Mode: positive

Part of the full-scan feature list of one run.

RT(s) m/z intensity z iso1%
836 101.963 1.0e1 - -
836 165.988 2.4e1 - -
837 157.081 2.0e1 - -
837 570.471 1.9e1 - -
837 580.560 1.3e1 - -
837 108.960 1.1e1 - -
838 141.985 4.4e1 - -
839 140.955 2.2e1 - -
839 101.072 2.1e1 - -
839 522.495 1.1e1 - -
839 223.988 5.3e1 - -
839 258.901 1.2e1 - -
839 108.966 1.0e1 - -
840 464.422 1.7e1 - -
840 137.965 2.0e1 - -
841 140.993 5.3e1 - -
841 141.980 4.6e1 - -
841 138.970 1.9e1 - -
841 566.567 1.0e1 - -
841 526.544 9.5e0 - -
841 241.886 5.5e1 - -
841 550.536 1.1e1 - -
841 101.005 1.1e1 - -
842 115.964 3.3e1 - -
842 100.960 1.2e1 - -
843 256.920 1.5e1 - -
843 600.413 2.5e1 - -
843 576.418 1.0e1 - -
844 141.957 4.7e1 1 14
844 243.886 5.7e1 - -
844 245.881 3.1e1 - -
844 153.956 1.3e1 - -
845 622.620 1.1e1 - -
845 311.254 9.3e0 - -
845 101.009 1.2e1 - -
845 100.955 1.2e1 - -
846 485.107 2.3e1 - -
846 146.977 1.1e1 - -
846 101.509 1.4e1 - -
846 128.958 1.4e1 - -
847 223.985 4.6e1 - -
847 124.962 1.1e1 - -
847 486.118 1.1e1 - -
847 186.975 4.2e1 - -
847 110.017 3.4e1 - -
847 113.963 2.5e1 - -
847 140.959 2.0e1 - -
847 632.598 1.0e1 - -
848 117.963 1.3e1 - -
848 590.546 1.3e1 - -
849 335.155 1.6e1 - -
849 183.967 1.5e1 - -
849 619.451 1.2e1 - -
850 223.990 4.6e1 - -
850 115.967 3.0e1 - -
850 165.989 2.4e1 - -
850 443.324 2.3e1 - -
851 165.984 2.6e1 - -
851 115.963 2.4e1 - -
851 137.965 1.9e1 - -
851 279.231 3.3e1 - -
851 512.507 1.0e1 - -
852 138.983 1.9e1 - -
852 715.205 1.0e1 - -
853 101.070 2.7e1 - -
853 622.632 1.2e1 - -
853 114.068 1.1e1 - -
853 579.577 1.0e1 - -
853 186.981 4.3e1 - -
853 154.966 2.4e1 - -
853 114.014 1.2e1 - -
853 634.405 1.1e1 - -
854 468.467 1.1e1 - -
854 620.611 1.0e1 - -
855 494.463 1.3e1 - -
855 497.306 5.6e1 - -
855 335.252 2.6e1 - -
855 550.539 2.0e1 - -
856 385.191 3.2e1 - -
856 271.085 2.7e1 - -
856 813.369 2.4e1 - -
856 728.496 3.9e1 - -
856 138.970 1.5e1 - -
856 616.572 1.5e1 - -
857 384.190 5.3e1 - -
857 807.372 1.7e1 - -
857 568.565 1.3e1 - -
857 616.414 4.8e1 - -
857 158.967 1.7e1 - -
857 564.551 1.5e1 - -
857 143.067 1.3e1 - -
857 440.407 1.2e1 - -
858 142.993 2.4e1 - -
858 302.889 9.3e0 - -
858 145.954 3.3e1 - -
858 575.413 2.0e1 - -
858 539.195 1.7e1 - -
859 223.989 5.4e1 - -
859 633.417 5.4e1 1 53
859 573.392 2.6e1 - -
859 490.439 1.8e1 - -
859 636.632 1.5e1 - -
859 600.415 5.7e1 - -
859 355.285 1.7e1 - -
859 263.236 1.3e1 - -
859 114.013 1.2e1 - -
860 496.461 1.2e1 - -
860 524.522 1.2e1 - -
860 617.419 6.0e1 1 49
860 616.423 3.3e1 - -
860 140.958 1.8e1 - -
860 590.565 1.7e1 - -
860 317.210 1.2e1 - -
860 558.505 1.1e1 - -
861 115.964 3.1e1 - -
861 241.882 2.9e1 - -
861 110.017 2.8e1 - -
861 504.454 1.6e1 - -
862 141.963 5.5e1 - -
862 564.538 2.0e1 - -
862 138.975 1.7e1 - -
862 536.523 1.6e1 - -
862 502.431 1.2e1 - -
863 487.352 3.0e1 - -
863 165.990 2.4e1 - -
863 101.010 1.3e1 - -
863 526.523 1.3e1 - -
863 443.332 2.7e1 - -
863 508.484 1.9e1 - -
864 101.506 1.8e1 - -
864 512.500 1.7e1 - -
864 145.953 3.3e1 - -
864 550.536 2.0e1 - -
864 101.074 2.0e1 - -
864 552.549 1.9e1 - -
864 532.465 1.3e1 - -
864 427.245 1.1e1 - -
865 536.513 2.1e1 - -
865 468.450 2.2e1 - -
865 594.606 1.9e1 - -
866 466.430 2.4e1 - -
866 592.576 2.0e1 - -
866 632.603 1.4e1 - -
866 178.993 1.3e1 - -
867 157.084 3.1e1 - -
867 154.966 2.3e1 - -
867 141.958 4.1e1 - -
867 140.953 2.0e1 - -
867 490.434 1.7e1 - -
867 128.951 9.1e0 - -
868 443.331 2.1e1 - -
868 494.472 1.9e1 - -
868 582.584 1.3e1 - -
868 610.624 1.0e1 - -
868 608.600 2.2e1 - -
868 578.554 2.1e1 - -
868 554.551 1.9e1 - -
868 158.966 1.7e1 - -
869 141.983 5.3e1 - -
869 504.456 1.9e1 - -
869 562.529 1.6e1 - -
869 109.518 1.0e1 - -
869 244.887 1.0e1 - -
870 284.905 3.0e1 - -
870 270.097 3.0e1 - -
870 470.468 1.6e1 - -
870 101.005 1.1e1 - -
870 114.012 1.0e1 - -
870 186.978 4.4e1 - -
870 600.561 1.3e1 - -
870 453.770 1.3e1 - -
870 541.547 1.1e1 - -
870 100.958 1.0e1 - -
871 506.265 2.6e1 - -
871 590.551 2.4e1 - -
871 140.957 1.6e1 - -
871 484.481 1.4e1 - -
872 539.191 5.1e1 - -
872 117.956 1.3e1 - -
872 630.592 1.2e1 - -
872 101.010 1.2e1 - -
872 165.985 2.0e1 - -
872 464.416 1.6e1 - -
873 143.957 6.6e1 - -
873 596.594 2.3e1 - -
873 579.557 1.3e1 - -
873 466.266 3.5e1 - -
873 602.568 1.5e1 - -
873 312.264 1.2e1 - -
874 532.474 2.6e1 - -
874 468.464 2.1e1 - -
874 534.506 2.0e1 - -
874 492.455 2.0e1 - -
874 183.965 1.6e1 - -
874 290.603 1.5e1 - -
874 566.562 2.5e1 - -
874 620.600 2.2e1 - -
874 618.576 2.0e1 - -
874 142.992 2.0e1 - -
874 541.203 1.9e1 - -
874 592.584 1.8e1 - -
874 502.431 1.2e1 - -
875 100.955 1.0e1 - -
875 284.911 2.6e1 - -
875 576.557 1.7e1 - -
875 646.628 1.5e1 - -
875 572.512 1.3e1 - -
875 577.534 1.0e1 - -
876 311.259 4.4e1 - -
876 145.959 3.6e1 - -
876 594.593 2.2e1 - -
876 117.957 1.0e1 - -
876 604.570 2.1e1 - -
876 313.909 1.5e1 - -
877 539.188 4.6e1 - -
877 506.255 3.5e1 - -
877 541.182 2.4e1 - -
877 562.536 2.1e1 - -
877 545.464 1.9e1 - -
877 137.965 1.8e1 - -
877 146.982 1.2e1 - -
877 188.971 9.4e0 - -
877 480.457 3.3e1 - -
877 606.606 1.8e1 - -
877 523.497 9.1e0 - -
878 534.497 3.0e1 - -
878 154.967 1.8e1 - -
878 618.591 1.7e1 - -
878 270.590 1.2e1 - -
878 100.010 2.3e1 - -
878 596.602 1.8e1 - -
878 114.017 1.3e1 - -
878 100.962 1.1e1 - -
878 533.471 1.0e1 - -
879 186.982 4.4e1 - -
879 521.486 1.5e1 - -
879 522.503 2.5e1 - -
879 537.177 1.5e1 - -
879 484.479 1.4e1 - -
879 507.470 1.4e1 - -
880 142.989 2.0e1 - -
880 576.545 1.9e1 - -
880 243.886 6.2e1 - -
880 311.259 5.2e1 - -
880 178.991 1.3e1 - -
880 663.666 1.2e1 - -
880 621.597 1.1e1 - -
881 442.433 1.1e1 - -
881 637.304 6.6e1 - -
881 540.541 3.0e1 - -
881 110.019 2.8e1 - -
881 544.473 1.5e1 - -
881 125.969 1.3e1 - -
882 550.530 2.6e1 - -
882 608.612 2.5e1 - -
882 731.437 2.4e1 - -
882 100.014 2.1e1 - -
882 527.226 2.0e1 - -
882 604.569 2.4e1 - -
882 577.541 1.6e1 - -
883 494.464 3.4e1 - -
883 286.902 1.3e1 - -
883 224.995 1.2e1 - -
883 518.468 2.6e1 - -
883 602.561 2.3e1 - -
883 620.606 2.2e1 - -
883 596.603 2.0e1 - -
883 313.901 2.0e1 - -
883 553.535 1.3e1 - -
884 223.988 5.6e1 - -
884 480.457 3.5e1 - -
884 540.548 2.5e1 - -
884 456.467 1.9e1 - -
884 101.008 1.6e1 - -
884 493.448 1.6e1 - -
884 143.066 1.1e1 - -
884 186.978 3.8e1 - -
884 580.571 2.9e1 - -
884 592.580 2.9e1 - -
884 541.192 2.9e1 - -
884 590.569 2.9e1 - -
884 538.527 2.8e1 - -
884 606.586 2.7e1 - -
884 526.519 2.0e1 - -
884 452.416 2.0e1 - -
885 243.888 6.3e1 - -
885 466.436 2.9e1 - -
885 610.630 2.0e1 - -
885 676.687 1.4e1 - -
885 662.634 1.1e1 - -
885 483.271 9.1e0 - -
885 634.629 2.0e1 - -
885 470.473 2.0e1 - -
885 507.479 1.9e1 - -
885 688.672 1.3e1 - -
886 245.881 3.2e1 - -
886 241.886 3.7e1 - -
886 632.608 2.7e1 - -
886 576.539 2.4e1 - -
886 476.418 1.5e1 - -
886 539.525 1.4e1 - -
886 354.929 1.0e1 - -
887 538.539 2.8e1 - -
887 574.521 1.6e1 - -
887 505.449 1.3e1 - -
887 670.627 1.1e1 - -
887 355.278 1.0e1 - -
887 482.475 3.2e1 - -
887 490.440 2.0e1 - -
887 593.577 1.9e1 - -
887 660.635 1.6e1 - -
888 779.510 1.1e1 - -
888 524.510 3.0e1 - -
888 284.912 2.5e1 - -
888 498.492 2.4e1 - -
889 618.594 3.6e1 - -
889 632.600 3.1e1 - -
889 635.617 1.4e1 - -
889 413.284 1.4e1 - -
889 583.601 1.4e1 - -
889 101.005 9.8e0 - -
889 137.965 2.1e1 - -
889 589.532 1.6e1 - -
889 558.492 1.4e1 - -
889 456.461 1.2e1 - -
889 533.498 1.1e1 - -
889 114.014 1.0e1 - -
890 590.552 3.0e1 - -
890 183.961 1.9e1 - -
890 873.501 2.5e1 - -
890 142.986 2.5e1 - -
890 507.464 1.7e1 - -
890 140.956 1.6e1 - -
890 575.539 1.4e1 - -
891 526.530 2.6e1 - -
891 484.483 2.4e1 - -
891 551.542 1.8e1 - -
891 554.554 3.1e1 - -
891 568.559 2.6e1 - -
891 586.530 1.9e1 - -
891 224.990 1.4e1 - -
891 464.424 1.3e1 - -
892 508.485 5.5e1 - -
892 186.978 5.0e1 - -
892 145.955 4.0e1 - -
892 560.519 2.8e1 - -
892 607.598 1.9e1 - -
892 691.483 1.2e1 - -
892 562.522 3.9e1 - -
892 620.613 3.4e1 - -
892 453.788 2.5e1 - -
892 616.571 1.9e1 - -
892 599.603 1.0e1 - -
893 578.560 3.7e1 - -
893 649.628 1.2e1 - -
893 338.350 1.1e1 - -
893 574.522 2.3e1 - -
893 509.490 2.2e1 - -
894 580.573 3.9e1 - -
894 532.481 3.8e1 - -
894 482.467 3.6e1 - -
894 589.548 1.7e1 - -
894 606.593 4.3e1 - -
894 282.276 4.2e1 - -
894 534.503 4.1e1 - -
894 284.909 3.4e1 - -
894 468.456 3.1e1 - -
895 521.478 2.8e1 - -
895 138.970 2.3e1 - -
895 561.530 1.8e1 - -
895 660.630 1.7e1 - -
895 633.420 1.7e1 - -
895 647.634 1.1e1 - -
895 506.471 4.6e1 - -
895 618.598 3.5e1 - -
895 610.620 2.9e1 - -
895 623.629 1.8e1 - -
895 633.618 1.3e1 - -
896 496.486 4.6e1 - -
896 552.543 4.6e1 - -
896 634.626 2.9e1 - -
896 565.534 1.7e1 - -
896 354.928 1.4e1 - -
897 113.966 2.7e1 - -
897 563.523 2.1e1 - -
897 483.486 1.7e1 - -
897 167.985 1.7e1 - -
897 534.496 4.1e1 - -
897 594.581 3.9e1 - -
897 245.882 3.8e1 - -
897 110.019 3.2e1 - -
897 138.975 3.2e1 - -
897 551.528 2.2e1 - -
897 591.564 1.8e1 - -
897 631.599 1.8e1 - -
897 674.662 1.6e1 - -
897 464.415 1.6e1 - -
897 617.604 1.6e1 - -
897 454.439 1.5e1 - -
898 602.548 3.3e1 - -
